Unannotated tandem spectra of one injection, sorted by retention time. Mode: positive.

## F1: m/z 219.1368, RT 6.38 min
| m/z | rel. int. |
|---|---|
| 217.0799 | 13 |
| 207.1132 | 11 |
| 206.1083 | 100 |
| 205.0949 | 12 |
| 205.0603 | 13 |
| 203.0842 | 15 |
| 192.1219 | 18 |
| 192.0901 | 24 |
| 191.0847 | 60 |
| 190.0754 | 16 |
| 189.0768 | 12 |
| 179.0834 | 15 |

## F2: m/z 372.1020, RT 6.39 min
| m/z | rel. int. |
|---|---|
| 315.1429 | 3 |
| 292.2038 | 9 |
| 267.0661 | 17 |
| 266.0609 | 100 |
| 259.0709 | 4 |
| 248.0549 | 4 |
| 238.0687 | 5 |
| 214.1574 | 8 |
| 175.0156 | 3 |

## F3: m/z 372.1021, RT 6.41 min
| m/z | rel. int. |
|---|---|
| 293.2097 | 3 |
| 292.2065 | 15 |
| 268.0614 | 5 |
| 267.0671 | 12 |
| 266.0612 | 100 |
| 214.1582 | 11 |
| 200.1416 | 4 |

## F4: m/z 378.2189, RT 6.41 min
| m/z | rel. int. |
|---|---|
| 378.2185 | 100 |
| 376.2923 | 4 |
| 376.2045 | 35 |
| 359.1590 | 2 |
| 358.1142 | 2 |
| 344.1119 | 3 |
| 298.1812 | 3 |
| 291.1454 | 2 |
| 287.1552 | 2 |
| 286.1562 | 9 |
| 281.1808 | 3 |
| 272.1421 | 3 |
| 272.0201 | 2 |
| 265.0911 | 2 |
| 261.0967 | 3 |
| 260.1034 | 2 |
| 258.1239 | 3 |
| 247.1212 | 2 |
| 246.1206 | 5 |
| 245.1158 | 13 |
| 244.1110 | 16 |
| 243.1251 | 2 |
| 232.1096 | 3 |
| 230.0973 | 3 |
| 229.1023 | 3 |
| 219.1149 | 2 |
| 203.0836 | 3 |
| 182.0914 | 2 |

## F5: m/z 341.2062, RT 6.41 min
| m/z | rel. int. |
|---|---|
| 341.2068 | 58 |
| 339.2810 | 100 |
| 339.2494 | 27 |
| 339.1932 | 42 |
| 338.2786 | 59 |
| 324.1908 | 27 |
| 322.1813 | 26 |
| 311.2157 | 32 |
| 299.2254 | 37 |
| 297.2201 | 28 |
| 295.2010 | 45 |
| 283.2865 | 37 |
| 282.2787 | 27 |
| 282.1385 | 38 |
| 246.0937 | 34 |
| 245.0936 | 26 |
| 240.1950 | 27 |
| 239.0722 | 30 |
| 238.1299 | 41 |
| 231.1211 | 35 |
| 228.1871 | 33 |
| 218.1460 | 28 |
| 209.0170 | 27 |
| 205.1566 | 33 |
| 199.1124 | 30 |
| 186.1583 | 27 |
| 182.1012 | 26 |
| 177.0926 | 37 |

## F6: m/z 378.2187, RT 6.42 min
| m/z | rel. int. |
|---|---|
| 378.2186 | 100 |
| 376.3036 | 3 |
| 376.2031 | 38 |
| 359.1703 | 2 |
| 342.1391 | 3 |
| 318.1337 | 2 |
| 315.1157 | 2 |
| 286.1551 | 13 |
| 281.1913 | 8 |
| 273.2228 | 2 |
| 272.2050 | 3 |
| 272.1386 | 6 |
| 260.1416 | 3 |
| 259.1356 | 3 |
| 255.2087 | 6 |
| 246.1265 | 7 |
| 245.1167 | 12 |
| 245.0925 | 3 |
| 244.1105 | 26 |
| 243.1052 | 5 |
| 230.0970 | 9 |
| 229.0925 | 2 |
| 228.0870 | 4 |
| 217.0985 | 4 |
| 203.1490 | 2 |
| 187.1117 | 3 |
| 185.1297 | 2 |
| 171.1121 | 2 |

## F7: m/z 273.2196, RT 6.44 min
| m/z | rel. int. |
|---|---|
| 271.3226 | 12 |
| 271.0171 | 100 |
| 255.2069 | 13 |
| 253.1932 | 24 |
| 253.1529 | 12 |
| 241.1911 | 13 |
| 235.1168 | 10 |
| 230.0956 | 11 |
| 227.1783 | 17 |
| 223.1405 | 12 |
| 217.0905 | 11 |
| 216.1693 | 13 |
| 216.0553 | 10 |
| 215.1730 | 10 |
| 210.1390 | 10 |
| 201.1644 | 15 |
| 201.1392 | 13 |
| 199.0277 | 12 |
| 198.1342 | 11 |
| 197.1325 | 11 |
| 196.1237 | 12 |
| 193.1582 | 16 |
| 188.1080 | 13 |
| 187.1386 | 13 |
| 185.1331 | 15 |
| 182.1079 | 12 |
| 178.0706 | 15 |
| 164.0592 | 16 |

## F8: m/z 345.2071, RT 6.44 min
| m/z | rel. int. |
|---|---|
| 331.1439 | 21 |
| 329.0069 | 63 |
| 328.1269 | 18 |
| 327.9997 | 31 |
| 327.1878 | 23 |
| 308.2095 | 18 |
| 304.1280 | 14 |
| 282.2783 | 53 |
| 281.0320 | 17 |
| 247.1107 | 14 |
| 247.0779 | 22 |
| 239.1436 | 15 |
| 235.2869 | 16 |
| 230.1586 | 17 |
| 230.1021 | 25 |
| 229.0985 | 100 |
| 228.0904 | 47 |
| 221.1398 | 15 |
| 219.1136 | 27 |
| 218.0562 | 20 |
| 217.1154 | 16 |
| 191.1780 | 15 |
| 187.1489 | 15 |
| 187.0533 | 15 |
| 185.0334 | 23 |
| 180.0897 | 14 |
| 178.0609 | 37 |
| 166.0739 | 17 |

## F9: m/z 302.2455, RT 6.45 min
| m/z | rel. int. |
|---|---|
| 302.2458 | 100 |
| 287.2230 | 4 |
| 255.2121 | 2 |
| 247.1903 | 5 |
| 246.1815 | 6 |
| 245.2086 | 3 |
| 244.1669 | 2 |
| 229.1034 | 2 |
| 221.1740 | 7 |
| 221.1240 | 5 |
| 220.1673 | 52 |
| 205.1452 | 7 |
| 202.1618 | 2 |
| 199.1453 | 3 |
| 192.1738 | 8 |
| 190.1236 | 3 |
| 187.1103 | 2 |
| 164.1051 | 2 |

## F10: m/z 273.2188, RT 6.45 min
| m/z | rel. int. |
|---|---|
| 271.0145 | 100 |
| 270.9720 | 6 |
| 261.1563 | 6 |
| 255.2092 | 6 |
| 253.1893 | 6 |
| 251.0690 | 7 |
| 245.1322 | 5 |
| 240.1544 | 5 |
| 238.0297 | 8 |
| 236.0398 | 5 |
| 235.1535 | 6 |
| 223.0282 | 5 |
| 221.1362 | 5 |
| 213.1608 | 5 |
| 213.1241 | 5 |
| 205.0992 | 5 |
| 199.1438 | 6 |
| 197.1246 | 6 |
| 197.1026 | 9 |
| 194.1694 | 6 |
| 193.1573 | 5 |
| 191.1488 | 5 |
| 188.1686 | 5 |
| 187.1030 | 6 |
| 185.1355 | 10 |
| 184.1170 | 6 |
| 183.1168 | 12 |
| 171.0785 | 5 |

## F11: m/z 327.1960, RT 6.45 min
| m/z | rel. int. |
|---|---|
| 325.1657 | 33 |
| 310.2683 | 35 |
| 282.1993 | 32 |
| 274.0774 | 33 |
| 269.2482 | 30 |
| 269.2279 | 39 |
| 268.2602 | 100 |
| 266.1009 | 30 |
| 254.0963 | 31 |
| 253.1026 | 47 |
| 251.1543 | 29 |
| 251.1060 | 43 |
| 246.0883 | 36 |
| 245.1237 | 47 |
| 244.2027 | 72 |
| 239.9236 | 30 |
| 235.1417 | 31 |
| 234.1044 | 42 |
| 232.0869 | 54 |
| 229.0949 | 31 |
| 228.1780 | 41 |
| 222.1290 | 47 |
| 211.0862 | 29 |
| 209.1363 | 34 |
| 199.1143 | 48 |
| 193.1127 | 32 |
| 186.1402 | 36 |
| 177.0703 | 31 |

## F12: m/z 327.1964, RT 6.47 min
| m/z | rel. int. |
|---|---|
| 298.1715 | 36 |
| 297.1579 | 45 |
| 285.1436 | 36 |
| 281.1826 | 100 |
| 273.2178 | 33 |
| 271.1266 | 45 |
| 268.2517 | 35 |
| 249.0903 | 45 |
| 247.1043 | 43 |
| 245.0258 | 37 |
| 232.1672 | 51 |
| 227.2167 | 45 |
| 212.1352 | 52 |
| 209.1144 | 56 |
| 208.0721 | 35 |
| 207.1197 | 34 |
| 203.0837 | 33 |
| 197.1320 | 36 |
| 191.1390 | 53 |
| 191.0616 | 59 |
| 187.1102 | 42 |
| 185.1367 | 50 |
| 185.0253 | 48 |
| 184.1145 | 36 |
| 182.0513 | 46 |
| 180.0904 | 38 |
| 171.0084 | 45 |
| 169.1001 | 39 |

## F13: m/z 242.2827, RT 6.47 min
| m/z | rel. int. |
|---|---|
| 242.2816 | 100 |
| 230.1015 | 6 |
| 228.1008 | 4 |
| 226.0736 | 11 |
| 215.0814 | 3 |
| 204.0909 | 4 |
| 165.9651 | 6 |

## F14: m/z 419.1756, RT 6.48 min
| m/z | rel. int. |
|---|---|
| 419.1758 | 100 |
| 417.3357 | 7 |
| 416.1249 | 3 |
| 403.1885 | 4 |
| 402.3075 | 2 |
| 402.1622 | 6 |
| 401.1603 | 23 |
| 400.3202 | 5 |
| 385.1570 | 4 |
| 385.1293 | 3 |
| 384.1560 | 5 |
| 383.1529 | 13 |
| 365.1428 | 11 |
| 357.2030 | 3 |
| 347.1578 | 3 |
| 341.2611 | 13 |
| 337.0984 | 3 |
| 322.0903 | 3 |
| 320.0714 | 7 |
| 319.1851 | 2 |
| 277.1534 | 3 |
| 274.0742 | 2 |
| 273.2220 | 8 |
| 269.1002 | 2 |
| 269.0806 | 2 |
| 268.0764 | 2 |
| 200.1360 | 3 |
| 197.1477 | 4 |

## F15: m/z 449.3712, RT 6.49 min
| m/z | rel. int. |
|---|---|
| 449.3744 | 13 |
| 447.2772 | 38 |
| 446.2705 | 16 |
| 386.1927 | 12 |
| 384.3268 | 12 |
| 367.2956 | 11 |
| 366.2084 | 19 |
| 366.1781 | 25 |
| 365.2074 | 100 |
| 364.2056 | 89 |
| 353.2453 | 45 |
| 350.2660 | 19 |
| 349.2859 | 13 |
| 335.1645 | 15 |
| 334.1536 | 12 |
| 314.2537 | 19 |
| 307.2135 | 11 |
| 304.2297 | 31 |
| 287.2056 | 14 |
| 286.2108 | 39 |
| 258.2224 | 12 |
| 244.1079 | 14 |
| 241.1919 | 11 |
| 226.2119 | 15 |
| 216.1353 | 13 |
| 215.0827 | 14 |
| 201.0697 | 12 |
| 176.1682 | 11 |

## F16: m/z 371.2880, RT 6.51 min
| m/z | rel. int. |
|---|---|
| 369.1513 | 37 |
| 368.3273 | 44 |
| 348.9333 | 42 |
| 347.2018 | 32 |
| 300.1602 | 34 |
| 299.2065 | 35 |
| 292.2000 | 35 |
| 291.1240 | 82 |
| 288.1690 | 31 |
| 279.2440 | 31 |
| 274.2047 | 38 |
| 271.2150 | 33 |
| 266.0657 | 32 |
| 261.2009 | 36 |
| 258.2085 | 31 |
| 256.2174 | 42 |
| 254.1533 | 35 |
| 246.1471 | 51 |
| 242.2468 | 100 |
| 231.0702 | 32 |
| 228.1918 | 59 |
| 218.1457 | 33 |
| 213.0951 | 33 |
| 206.1198 | 34 |
| 193.1008 | 41 |
| 190.0800 | 34 |
| 181.0680 | 40 |
| 178.0822 | 33 |

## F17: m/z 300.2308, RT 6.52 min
| m/z | rel. int. |
|---|---|
| 300.2298 | 98 |
| 282.2776 | 6 |
| 265.1904 | 7 |
| 255.2100 | 14 |
| 246.1826 | 17 |
| 244.2034 | 5 |
| 240.2288 | 10 |
| 239.1732 | 4 |
| 234.1815 | 6 |
| 225.1620 | 9 |
| 223.1503 | 8 |
| 220.1681 | 100 |
| 213.1618 | 8 |
| 212.2364 | 14 |
| 205.1436 | 6 |
| 204.1399 | 5 |
| 203.1398 | 7 |
| 202.1552 | 7 |
| 200.1500 | 8 |
| 199.1434 | 6 |
| 192.1740 | 8 |
| 190.1193 | 8 |
| 187.1497 | 5 |
| 185.1329 | 10 |
| 175.1499 | 5 |
| 174.1329 | 4 |
| 173.1292 | 4 |
| 171.1387 | 4 |

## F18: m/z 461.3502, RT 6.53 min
| m/z | rel. int. |
|---|---|
| 461.3447 | 30 |
| 459.2977 | 5 |
| 458.3902 | 6 |
| 437.1930 | 7 |
| 420.1722 | 5 |
| 419.1798 | 9 |
| 401.1736 | 5 |
| 382.2704 | 5 |
| 380.2742 | 20 |
| 380.1909 | 5 |
| 379.2715 | 100 |
| 378.1801 | 5 |
| 364.2553 | 8 |
| 363.1955 | 4 |
| 316.2628 | 5 |
| 299.1779 | 6 |
| 298.1769 | 17 |
| 280.1682 | 33 |
| 253.1797 | 15 |
| 252.1731 | 74 |
| 235.1454 | 4 |
| 232.1186 | 6 |
| 231.1151 | 4 |
| 229.1424 | 5 |
| 211.1348 | 5 |
| 210.1294 | 18 |
| 205.0998 | 4 |
| 174.1319 | 7 |

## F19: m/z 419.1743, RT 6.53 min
| m/z | rel. int. |
|---|---|
| 419.1737 | 100 |
| 417.3496 | 5 |
| 403.1674 | 4 |
| 402.1674 | 15 |
| 402.1261 | 3 |
| 401.1614 | 37 |
| 400.3191 | 3 |
| 384.1617 | 4 |
| 383.1552 | 15 |
| 365.1446 | 18 |
| 355.2233 | 3 |
| 339.1802 | 4 |
| 338.1752 | 4 |
| 306.2448 | 3 |
| 306.1515 | 4 |
| 302.0618 | 3 |
| 295.0155 | 5 |
| 286.0297 | 3 |
| 257.2266 | 3 |
| 248.2435 | 3 |
| 248.1703 | 3 |
| 244.1667 | 3 |
| 237.0861 | 3 |
| 227.1071 | 3 |
| 203.1783 | 3 |
| 192.1502 | 4 |
| 188.1743 | 3 |
| 182.1060 | 3 |

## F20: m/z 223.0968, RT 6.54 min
| m/z | rel. int. |
|---|---|
| 223.0956 | 100 |
| 221.1348 | 14 |
| 208.1197 | 5 |
| 207.1136 | 4 |
| 206.1016 | 5 |
| 205.1008 | 12 |
| 204.1000 | 10 |
| 201.1643 | 6 |
| 196.0916 | 17 |
| 196.0725 | 7 |
| 195.0917 | 43 |
| 194.1037 | 11 |
| 194.0855 | 12 |
| 193.1042 | 27 |
| 193.0741 | 6 |
| 192.0895 | 11 |
| 192.0612 | 6 |
| 191.0808 | 5 |
| 190.0775 | 10 |
| 187.1505 | 12 |
| 183.1116 | 10 |
| 179.0807 | 32 |
| 178.0663 | 12 |
| 177.0546 | 5 |
| 168.0701 | 8 |
| 167.0697 | 13 |
| 166.0734 | 17 |
| 165.0726 | 8 |

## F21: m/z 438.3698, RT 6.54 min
| m/z | rel. int. |
|---|---|
| 438.3720 | 46 |
| 420.1759 | 15 |
| 419.3914 | 5 |
| 419.1736 | 100 |
| 403.1760 | 6 |
| 401.1663 | 34 |
| 397.1117 | 5 |
| 393.2699 | 10 |
| 384.3194 | 4 |
| 384.1562 | 5 |
| 383.1503 | 30 |
| 365.1407 | 28 |
| 360.1690 | 19 |
| 343.2028 | 40 |
| 339.1746 | 6 |
| 332.9783 | 5 |
| 332.1362 | 4 |
| 308.2026 | 4 |
| 266.1613 | 5 |
| 265.1564 | 75 |
| 257.1844 | 6 |
| 253.0861 | 4 |
| 237.1604 | 6 |
| 234.0957 | 4 |
| 219.2059 | 5 |
| 197.1293 | 4 |
| 194.1109 | 4 |
| 193.0992 | 9 |

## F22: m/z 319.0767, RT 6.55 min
| m/z | rel. int. |
|---|---|
| 317.1873 | 37 |
| 317.1487 | 11 |
| 303.2320 | 13 |
| 273.2242 | 23 |
| 271.2058 | 12 |
| 265.1561 | 11 |
| 256.2198 | 25 |
| 255.2110 | 100 |
| 253.2006 | 13 |
| 243.2093 | 16 |
| 231.1674 | 14 |
| 229.1925 | 26 |
| 227.1785 | 14 |
| 225.1591 | 12 |
| 215.1751 | 11 |
| 213.1622 | 42 |
| 203.1398 | 16 |
| 202.0791 | 11 |
| 201.1576 | 13 |
| 199.1456 | 19 |
| 194.1573 | 12 |
| 191.0167 | 17 |
| 189.1232 | 21 |
| 187.1399 | 14 |
| 187.1090 | 14 |
| 183.1172 | 18 |
| 181.1209 | 17 |
| 181.0954 | 21 |

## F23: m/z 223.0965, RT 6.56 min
| m/z | rel. int. |
|---|---|
| 223.0966 | 100 |
| 210.1554 | 17 |
| 208.1189 | 12 |
| 205.0935 | 13 |
| 204.0893 | 9 |
| 196.0890 | 13 |
| 195.1048 | 32 |
| 193.1052 | 10 |
| 192.0907 | 22 |
| 191.0886 | 13 |
| 190.0741 | 15 |
| 183.1157 | 13 |
| 182.1103 | 12 |
| 181.0985 | 27 |
| 180.0824 | 30 |
| 179.0815 | 12 |
| 178.0700 | 18 |
| 176.0705 | 9 |
| 174.1776 | 17 |
| 168.0726 | 11 |
| 167.0956 | 17 |
| 166.0700 | 16 |
| 165.0874 | 18 |
| 165.0702 | 22 |

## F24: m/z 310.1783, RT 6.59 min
| m/z | rel. int. |
|---|---|
| 310.1784 | 58 |
| 308.3259 | 5 |
| 308.2275 | 7 |
| 295.0851 | 8 |
| 283.1605 | 6 |
| 265.1591 | 15 |
| 250.1815 | 6 |
| 249.1964 | 4 |
| 248.1143 | 4 |
| 240.1141 | 4 |
| 228.1020 | 6 |
| 227.0795 | 5 |
| 225.1308 | 5 |
| 224.1085 | 5 |
| 223.1102 | 8 |
| 222.0965 | 4 |
| 221.1891 | 6 |
| 217.1403 | 24 |
| 216.1367 | 100 |
| 210.1781 | 4 |
| 208.0839 | 4 |
| 207.0876 | 5 |
| 205.1374 | 4 |
| 205.0982 | 4 |
| 203.0997 | 6 |
| 202.1680 | 5 |
| 202.1290 | 4 |
| 195.1421 | 4 |

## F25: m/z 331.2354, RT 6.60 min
| m/z | rel. int. |
|---|---|
| 329.3056 | 6 |
| 328.3004 | 4 |
| 316.1094 | 3 |
| 277.1996 | 3 |
| 268.2602 | 7 |
| 250.0855 | 4 |
| 249.2319 | 10 |
| 248.1044 | 5 |
| 231.0801 | 13 |
| 226.1982 | 16 |
| 225.1941 | 100 |
| 224.0486 | 3 |
| 223.1421 | 3 |
| 203.0932 | 4 |
| 197.1299 | 3 |
| 191.1152 | 3 |
| 191.0892 | 4 |

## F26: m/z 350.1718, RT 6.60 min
| m/z | rel. int. |
|---|---|
| 348.2653 | 100 |
| 348.1434 | 22 |
| 348.1178 | 31 |
| 347.2509 | 43 |
| 337.3146 | 22 |
| 335.1654 | 30 |
| 331.2037 | 32 |
| 319.1129 | 25 |
| 317.1655 | 22 |
| 306.2142 | 23 |
| 282.0288 | 25 |
| 272.1409 | 65 |
| 270.2197 | 31 |
| 266.1908 | 36 |
| 257.0919 | 30 |
| 256.1574 | 22 |
| 249.1635 | 26 |
| 234.0867 | 23 |
| 229.1030 | 41 |
| 226.1639 | 26 |
| 223.0721 | 22 |
| 219.1713 | 56 |
| 219.1102 | 28 |
| 218.1068 | 24 |
| 215.1057 | 26 |
| 203.1766 | 24 |
| 202.0788 | 28 |
| 201.1654 | 22 |

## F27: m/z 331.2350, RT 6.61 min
| m/z | rel. int. |
|---|---|
| 329.2989 | 9 |
| 271.1649 | 4 |
| 249.2309 | 9 |
| 232.0801 | 4 |
| 231.0802 | 20 |
| 226.1991 | 12 |
| 225.1960 | 100 |
| 206.1525 | 9 |

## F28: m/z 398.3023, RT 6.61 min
| m/z | rel. int. |
|---|---|
| 398.3017 | 100 |
| 383.1538 | 4 |
| 379.3138 | 3 |
| 342.1615 | 2 |
| 317.2269 | 5 |
| 317.1788 | 2 |
| 316.2233 | 28 |
| 298.2102 | 11 |
| 297.0718 | 2 |
| 287.0691 | 2 |
| 279.2459 | 3 |
| 272.0233 | 5 |
| 261.0874 | 4 |
| 255.2090 | 3 |
| 253.1911 | 4 |
| 245.0938 | 5 |
| 233.1213 | 2 |
| 231.0819 | 3 |
| 227.0499 | 3 |
| 221.1294 | 2 |
| 219.1719 | 2 |
| 218.1072 | 2 |
| 217.1026 | 2 |
| 215.0831 | 2 |
| 204.0983 | 2 |
| 198.1117 | 6 |
| 192.1365 | 4 |
| 185.1293 | 2 |

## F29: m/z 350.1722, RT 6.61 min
| m/z | rel. int. |
|---|---|
| 348.2640 | 100 |
| 334.1754 | 30 |
| 317.3018 | 36 |
| 317.1250 | 31 |
| 307.1713 | 30 |
| 301.1036 | 31 |
| 294.1558 | 28 |
| 291.1747 | 28 |
| 290.2379 | 27 |
| 273.1416 | 51 |
| 272.1369 | 39 |
| 268.2038 | 64 |
| 260.1418 | 95 |
| 255.1173 | 38 |
| 253.2005 | 33 |
| 247.0391 | 29 |
| 244.1867 | 32 |
| 243.1118 | 36 |
| 241.1246 | 30 |
| 231.1344 | 33 |
| 223.1131 | 34 |
| 221.1278 | 27 |
| 219.1679 | 74 |
| 219.0999 | 31 |
| 209.1382 | 36 |
| 205.1187 | 27 |
| 199.1467 | 30 |
| 188.0670 | 29 |

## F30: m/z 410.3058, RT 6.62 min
| m/z | rel. int. |
|---|---|
| 408.1799 | 19 |
| 373.1335 | 17 |
| 363.0975 | 17 |
| 336.1903 | 20 |
| 319.1440 | 24 |
| 313.2168 | 19 |
| 312.2273 | 26 |
| 311.2028 | 29 |
| 310.2137 | 100 |
| 293.1936 | 33 |
| 279.0906 | 21 |
| 260.2000 | 19 |
| 259.0753 | 27 |
| 251.1494 | 15 |
| 250.1343 | 17 |
| 247.0748 | 20 |
| 241.1690 | 16 |
| 239.1109 | 16 |
| 231.0781 | 56 |
| 226.0590 | 20 |
| 224.1925 | 19 |
| 216.0908 | 16 |
| 215.0801 | 22 |
| 209.1330 | 21 |
| 206.1506 | 18 |
| 197.0930 | 21 |
| 175.1488 | 25 |
| 171.0841 | 17 |

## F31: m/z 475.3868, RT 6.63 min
| m/z | rel. int. |
|---|---|
| 455.2821 | 17 |
| 401.1583 | 18 |
| 393.1906 | 18 |
| 377.3321 | 16 |
| 376.3006 | 33 |
| 375.3091 | 29 |
| 373.2151 | 16 |
| 358.2657 | 31 |
| 340.2578 | 19 |
| 331.2870 | 16 |
| 331.1101 | 33 |
| 330.2694 | 17 |
| 320.2840 | 16 |
| 277.1777 | 22 |
| 276.1957 | 100 |
| 266.1587 | 16 |
| 265.0890 | 18 |
| 259.1809 | 66 |
| 258.1850 | 94 |
| 241.1538 | 22 |
| 240.1830 | 16 |
| 240.1489 | 16 |
| 237.2041 | 15 |
| 230.1901 | 53 |
| 223.1500 | 32 |
| 198.1376 | 16 |
| 193.0170 | 17 |
| 192.1312 | 18 |

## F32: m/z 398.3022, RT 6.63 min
| m/z | rel. int. |
|---|---|
| 398.3045 | 100 |
| 396.3226 | 5 |
| 383.1488 | 7 |
| 380.3001 | 5 |
| 379.3153 | 7 |
| 365.1450 | 5 |
| 343.1378 | 7 |
| 317.2545 | 4 |
| 317.2272 | 4 |
| 316.2253 | 26 |
| 299.2083 | 4 |
| 298.2157 | 13 |
| 260.1034 | 6 |
| 256.2186 | 4 |
| 253.1930 | 4 |
| 247.1092 | 4 |
| 246.0764 | 8 |
| 245.0957 | 9 |
| 239.1739 | 4 |
| 233.1036 | 6 |
| 231.0784 | 13 |
| 229.1009 | 6 |
| 215.0485 | 4 |
| 205.1026 | 7 |
| 204.1451 | 4 |
| 186.1128 | 4 |
| 185.1009 | 5 |
| 175.0745 | 4 |

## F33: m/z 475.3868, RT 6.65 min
| m/z | rel. int. |
|---|---|
| 475.3852 | 49 |
| 473.1760 | 20 |
| 401.2908 | 17 |
| 393.3069 | 33 |
| 378.2780 | 18 |
| 376.2798 | 19 |
| 375.2959 | 48 |
| 373.2126 | 26 |
| 359.2753 | 19 |
| 358.2761 | 26 |
| 332.2874 | 42 |
| 330.2773 | 38 |
| 292.2700 | 16 |
| 277.1872 | 16 |
| 276.1944 | 100 |
| 261.1691 | 25 |
| 259.1733 | 30 |
| 258.1833 | 95 |
| 248.1968 | 27 |
| 245.0980 | 22 |
| 241.1560 | 26 |
| 232.1922 | 19 |
| 231.0807 | 24 |
| 230.1899 | 44 |
| 224.1991 | 18 |
| 218.1633 | 17 |
| 217.0994 | 23 |
| 174.1235 | 18 |

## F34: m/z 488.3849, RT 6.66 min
| m/z | rel. int. |
|---|---|
| 488.3890 | 100 |
| 486.3506 | 11 |
| 486.2228 | 10 |
| 453.1524 | 16 |
| 418.3477 | 11 |
| 402.9948 | 10 |
| 389.2396 | 11 |
| 386.3146 | 12 |
| 355.1366 | 10 |
| 347.0939 | 10 |
| 323.1113 | 12 |
| 317.0946 | 10 |
| 292.1817 | 10 |
| 290.1658 | 10 |
| 281.1892 | 25 |
| 281.1145 | 11 |
| 268.1459 | 10 |
| 257.1954 | 21 |
| 255.1500 | 11 |
| 253.2000 | 15 |
| 227.2340 | 9 |
| 218.0947 | 11 |
| 215.1413 | 13 |
| 208.1186 | 9 |
| 207.1183 | 18 |
| 197.0916 | 10 |
| 193.0987 | 29 |
| 188.1647 | 11 |

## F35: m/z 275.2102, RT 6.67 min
| m/z | rel. int. |
|---|---|
| 273.2034 | 10 |
| 259.2019 | 4 |
| 255.1738 | 8 |
| 244.0755 | 6 |
| 243.2262 | 7 |
| 238.1649 | 6 |
| 231.0849 | 6 |
| 230.2444 | 7 |
| 224.1191 | 9 |
| 217.1503 | 5 |
| 216.0872 | 10 |
| 215.1751 | 12 |
| 215.0835 | 7 |
| 202.0682 | 5 |
| 200.1479 | 8 |
| 195.1337 | 9 |
| 194.1354 | 46 |
| 193.1612 | 6 |
| 193.1310 | 100 |
| 190.0766 | 4 |
| 187.1461 | 8 |
| 187.0993 | 7 |
| 186.1372 | 6 |
| 179.9541 | 5 |
| 176.1079 | 10 |
| 175.1568 | 7 |
| 170.0969 | 7 |

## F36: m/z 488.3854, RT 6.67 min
| m/z | rel. int. |
|---|---|
| 488.3871 | 100 |
| 469.2690 | 4 |
| 412.7013 | 4 |
| 407.1914 | 5 |
| 403.1719 | 4 |
| 401.1534 | 6 |
| 391.1488 | 4 |
| 372.1932 | 5 |
| 355.1155 | 6 |
| 317.1373 | 4 |
| 282.1879 | 7 |
| 281.1895 | 28 |
| 260.2036 | 5 |
| 258.1926 | 8 |
| 257.1860 | 17 |
| 257.0896 | 5 |
| 245.1267 | 5 |
| 244.0874 | 4 |
| 235.1356 | 5 |
| 223.0710 | 4 |
| 215.1398 | 13 |
| 213.0913 | 7 |
| 206.1515 | 15 |
| 199.1475 | 5 |
| 195.0794 | 7 |
| 193.1035 | 10 |
| 180.0926 | 5 |
| 176.1484 | 5 |

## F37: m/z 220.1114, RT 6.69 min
| m/z | rel. int. |
|---|---|
| 220.1083 | 100 |
| 218.0995 | 26 |
| 217.0910 | 7 |
| 205.0902 | 8 |
| 204.0878 | 44 |
| 203.0809 | 12 |
| 202.0787 | 10 |
| 200.0591 | 7 |
| 193.1027 | 9 |
| 192.0776 | 8 |
| 185.1322 | 10 |
| 178.0764 | 17 |

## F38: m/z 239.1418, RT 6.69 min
| m/z | rel. int. |
|---|---|
| 237.1627 | 46 |
| 223.1416 | 6 |
| 216.0926 | 7 |
| 215.0825 | 20 |
| 208.1195 | 9 |
| 198.1276 | 7 |
| 197.1197 | 5 |
| 196.1465 | 11 |
| 196.1204 | 59 |
| 195.1155 | 100 |
| 194.1045 | 24 |
| 193.0958 | 19 |
| 189.9372 | 5 |
| 189.0721 | 6 |
| 183.1477 | 13 |
| 182.0989 | 4 |
| 180.0953 | 23 |
| 179.0882 | 32 |
| 178.0776 | 38 |
| 176.0620 | 13 |
| 169.1024 | 12 |
| 165.0739 | 14 |

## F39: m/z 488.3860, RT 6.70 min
| m/z | rel. int. |
|---|---|
| 488.3846 | 40 |
| 486.3362 | 7 |
| 445.1869 | 5 |
| 418.3420 | 5 |
| 406.1394 | 6 |
| 386.3261 | 6 |
| 384.9440 | 6 |
| 380.2614 | 6 |
| 345.1553 | 6 |
| 337.2659 | 5 |
| 282.1915 | 41 |
| 281.1882 | 100 |
| 257.1861 | 18 |
| 241.1681 | 5 |
| 232.1715 | 6 |
| 229.0996 | 6 |
| 221.0914 | 6 |
| 216.1370 | 5 |
| 215.1399 | 6 |
| 214.0963 | 5 |
| 207.1544 | 10 |
| 206.1520 | 40 |
| 203.1432 | 9 |
| 199.9656 | 5 |
| 199.1494 | 7 |
| 197.1315 | 7 |
| 197.0857 | 6 |
| 181.0321 | 5 |

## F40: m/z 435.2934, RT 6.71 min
| m/z | rel. int. |
|---|---|
| 433.2979 | 29 |
| 420.1837 | 55 |
| 419.1781 | 90 |
| 401.1673 | 73 |
| 400.1291 | 32 |
| 391.3565 | 29 |
| 383.1561 | 62 |
| 365.1438 | 89 |
| 359.1011 | 27 |
| 353.2252 | 27 |
| 352.2044 | 54 |
| 325.1156 | 37 |
| 302.2420 | 32 |
| 300.2334 | 57 |
| 231.1103 | 30 |
| 229.0960 | 34 |
| 225.1964 | 34 |
| 225.0893 | 33 |
| 223.1477 | 44 |
| 221.1258 | 36 |
| 220.0885 | 29 |
| 219.1159 | 100 |
| 217.1041 | 78 |
| 199.1085 | 27 |
| 195.1132 | 30 |
| 188.1551 | 28 |
| 182.1175 | 31 |
| 169.9908 | 59 |

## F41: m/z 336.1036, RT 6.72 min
| m/z | rel. int. |
|---|---|
| 334.2523 | 52 |
| 319.0851 | 53 |
| 311.1723 | 23 |
| 309.1509 | 23 |
| 289.2176 | 28 |
| 276.3312 | 23 |
| 273.1797 | 31 |
| 272.2071 | 25 |
| 265.1017 | 27 |
| 256.1250 | 24 |
| 255.2186 | 34 |
| 253.1942 | 55 |
| 253.0367 | 23 |
| 236.2103 | 26 |
| 235.0771 | 31 |
| 233.1322 | 32 |
| 230.0539 | 29 |
| 228.0520 | 25 |
| 222.0968 | 35 |
| 221.2168 | 24 |
| 213.1299 | 23 |
| 209.1277 | 27 |
| 199.1458 | 50 |
| 196.1211 | 47 |
| 191.0135 | 100 |
| 185.1323 | 30 |
| 180.1056 | 25 |
| 167.9969 | 26 |

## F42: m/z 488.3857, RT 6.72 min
| m/z | rel. int. |
|---|---|
| 488.3827 | 57 |
| 485.4500 | 11 |
| 485.3706 | 9 |
| 438.2303 | 8 |
| 418.3382 | 9 |
| 406.1383 | 10 |
| 390.1373 | 8 |
| 371.1650 | 8 |
| 363.1965 | 8 |
| 357.1149 | 8 |
| 332.1747 | 8 |
| 324.1047 | 8 |
| 305.2576 | 8 |
| 282.1958 | 40 |
| 281.1917 | 100 |
| 271.1566 | 8 |
| 266.1611 | 10 |
| 263.1771 | 8 |
| 259.0755 | 11 |
| 257.1849 | 22 |
| 254.0150 | 8 |
| 235.1413 | 8 |
| 213.1614 | 8 |
| 206.1526 | 46 |
| 203.1417 | 18 |
| 202.0602 | 9 |
| 197.0945 | 9 |
| 184.1130 | 10 |

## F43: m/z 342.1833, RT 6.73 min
| m/z | rel. int. |
|---|---|
| 340.2978 | 100 |
| 340.1865 | 9 |
| 340.0737 | 5 |
| 337.0880 | 7 |
| 331.1435 | 6 |
| 329.0808 | 6 |
| 325.0657 | 6 |
| 313.1017 | 5 |
| 312.2606 | 6 |
| 305.1215 | 5 |
| 301.1440 | 5 |
| 285.1268 | 5 |
| 284.1517 | 6 |
| 275.1922 | 6 |
| 270.2153 | 6 |
| 252.1821 | 5 |
| 229.1098 | 6 |
| 219.1355 | 7 |
| 217.1588 | 6 |
| 217.1125 | 6 |
| 213.0934 | 10 |
| 211.1332 | 6 |
| 207.0777 | 6 |
| 198.1008 | 6 |
| 191.1193 | 7 |
| 185.0237 | 15 |
| 180.0906 | 5 |
| 178.0530 | 6 |

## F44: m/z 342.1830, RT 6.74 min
| m/z | rel. int. |
|---|---|
| 340.2962 | 100 |
| 340.1853 | 10 |
| 340.1215 | 7 |
| 337.1123 | 8 |
| 327.0788 | 7 |
| 309.0871 | 8 |
| 296.2874 | 11 |
| 282.1190 | 11 |
| 261.1646 | 7 |
| 260.1328 | 9 |
| 259.2146 | 8 |
| 252.1021 | 11 |
| 223.0964 | 11 |
| 222.1429 | 8 |
| 212.2372 | 16 |
| 212.1403 | 7 |
| 206.1976 | 11 |
| 200.9800 | 10 |
| 200.0656 | 9 |
| 199.1187 | 9 |
| 199.0949 | 7 |
| 194.0987 | 9 |
| 193.1032 | 15 |
| 192.1789 | 7 |
| 189.1484 | 9 |
| 185.1352 | 8 |
| 183.1131 | 7 |
| 181.1047 | 9 |

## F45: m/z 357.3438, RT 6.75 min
| m/z | rel. int. |
|---|---|
| 355.3185 | 8 |
| 338.2142 | 3 |
| 337.2031 | 5 |
| 329.1228 | 3 |
| 301.1775 | 3 |
| 297.2975 | 28 |
| 296.2924 | 100 |
| 295.2024 | 3 |
| 281.1250 | 3 |
| 260.0156 | 3 |
| 240.1038 | 4 |
| 215.0820 | 3 |
| 205.0978 | 6 |

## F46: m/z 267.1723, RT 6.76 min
| m/z | rel. int. |
|---|---|
| 265.2064 | 6 |
| 265.1675 | 10 |
| 253.1014 | 8 |
| 251.1387 | 9 |
| 250.0763 | 8 |
| 249.1611 | 8 |
| 249.1304 | 12 |
| 248.2400 | 10 |
| 247.0742 | 9 |
| 234.1346 | 5 |
| 232.0929 | 8 |
| 229.1863 | 6 |
| 219.1111 | 9 |
| 211.1389 | 7 |
| 210.1325 | 13 |
| 209.1285 | 10 |
| 209.0925 | 5 |
| 208.0884 | 9 |
| 207.1119 | 4 |
| 206.1092 | 8 |
| 196.0561 | 7 |
| 193.0958 | 6 |
| 186.1413 | 17 |
| 186.0386 | 6 |
| 185.1308 | 100 |
| 183.1415 | 8 |
| 170.1087 | 26 |
| 166.1119 | 7 |

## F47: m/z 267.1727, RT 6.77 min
| m/z | rel. int. |
|---|---|
| 251.1305 | 9 |
| 251.0860 | 10 |
| 250.1581 | 7 |
| 250.0727 | 13 |
| 249.1272 | 7 |
| 248.1212 | 7 |
| 247.1375 | 29 |
| 243.0869 | 9 |
| 240.0945 | 6 |
| 237.0869 | 9 |
| 233.1274 | 7 |
| 223.1444 | 14 |
| 218.1096 | 8 |
| 215.0899 | 14 |
| 211.1551 | 14 |
| 210.1793 | 14 |
| 209.0931 | 20 |
| 208.1323 | 12 |
| 205.0932 | 4 |
| 198.1371 | 4 |
| 192.0874 | 9 |
| 190.0732 | 12 |
| 187.1390 | 11 |
| 186.1353 | 15 |
| 185.1716 | 10 |
| 185.1322 | 100 |
| 179.0780 | 6 |
| 171.1210 | 17 |

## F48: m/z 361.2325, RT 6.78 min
| m/z | rel. int. |
|---|---|
| 361.2285 | 100 |
| 359.1972 | 19 |
| 359.1428 | 25 |
| 344.1487 | 22 |
| 342.2024 | 24 |
| 332.1146 | 19 |
| 300.2265 | 19 |
| 284.1093 | 24 |
| 255.2190 | 21 |
| 246.1237 | 66 |
| 246.1028 | 23 |
| 245.1303 | 30 |
| 245.0925 | 66 |
| 244.1084 | 33 |
| 243.1019 | 30 |
| 240.0865 | 20 |
| 229.1301 | 19 |
| 229.1001 | 47 |
| 228.0939 | 74 |
| 219.1156 | 28 |
| 218.1013 | 25 |
| 217.0587 | 19 |
| 216.0905 | 99 |
| 209.0943 | 21 |
| 205.0961 | 23 |
| 202.0761 | 42 |
| 186.9644 | 20 |
| 185.0967 | 20 |

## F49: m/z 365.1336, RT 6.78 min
| m/z | rel. int. |
|---|---|
| 365.1349 | 100 |
| 363.2596 | 14 |
| 363.1907 | 72 |
| 351.1998 | 16 |
| 349.1844 | 26 |
| 335.1621 | 19 |
| 320.2937 | 17 |
| 286.1511 | 32 |
| 283.1199 | 13 |
| 282.2196 | 26 |
| 274.1609 | 14 |
| 263.2579 | 13 |
| 255.2128 | 23 |
| 246.0995 | 17 |
| 238.2511 | 33 |
| 237.0906 | 27 |
| 232.0959 | 14 |
| 231.1125 | 24 |
| 230.1051 | 19 |
| 229.0964 | 32 |
| 228.0936 | 13 |
| 219.1136 | 23 |
| 218.0968 | 21 |
| 216.1051 | 22 |
| 205.0984 | 22 |
| 169.1006 | 13 |
| 167.0777 | 13 |
| 165.0745 | 15 |

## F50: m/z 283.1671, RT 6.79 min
| m/z | rel. int. |
|---|---|
| 238.1656 | 15 |
| 237.1618 | 61 |
| 196.1189 | 20 |
| 195.1156 | 100 |
| 194.1060 | 8 |
| 193.1008 | 3 |
| 181.0985 | 3 |
| 180.0927 | 10 |
| 179.0813 | 5 |
| 178.0763 | 8 |
| 167.0884 | 3 |

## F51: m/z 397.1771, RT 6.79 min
| m/z | rel. int. |
|---|---|
| 380.2879 | 13 |
| 379.3096 | 17 |
| 377.1159 | 11 |
| 375.1468 | 10 |
| 362.3318 | 19 |
| 316.2213 | 10 |
| 316.2040 | 11 |
| 315.9998 | 15 |
| 315.1245 | 24 |
| 314.1935 | 11 |
| 281.1955 | 9 |
| 266.2475 | 9 |
| 263.1118 | 9 |
| 247.0731 | 11 |
| 245.0982 | 27 |
| 244.0813 | 13 |
| 243.2031 | 18 |
| 241.0933 | 15 |
| 231.1135 | 9 |
| 230.1062 | 10 |
| 229.1050 | 22 |
| 218.1042 | 18 |
| 217.0984 | 100 |
| 209.1194 | 10 |
| 204.0912 | 13 |
| 203.0911 | 11 |
| 193.1510 | 10 |
| 191.1446 | 12 |

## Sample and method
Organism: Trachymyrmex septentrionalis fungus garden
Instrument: maXis
Method: C18 reversed phase, ESI, maXis Q-TOF
Material: fungus garden
Extract: dichloromethane/methanol
Data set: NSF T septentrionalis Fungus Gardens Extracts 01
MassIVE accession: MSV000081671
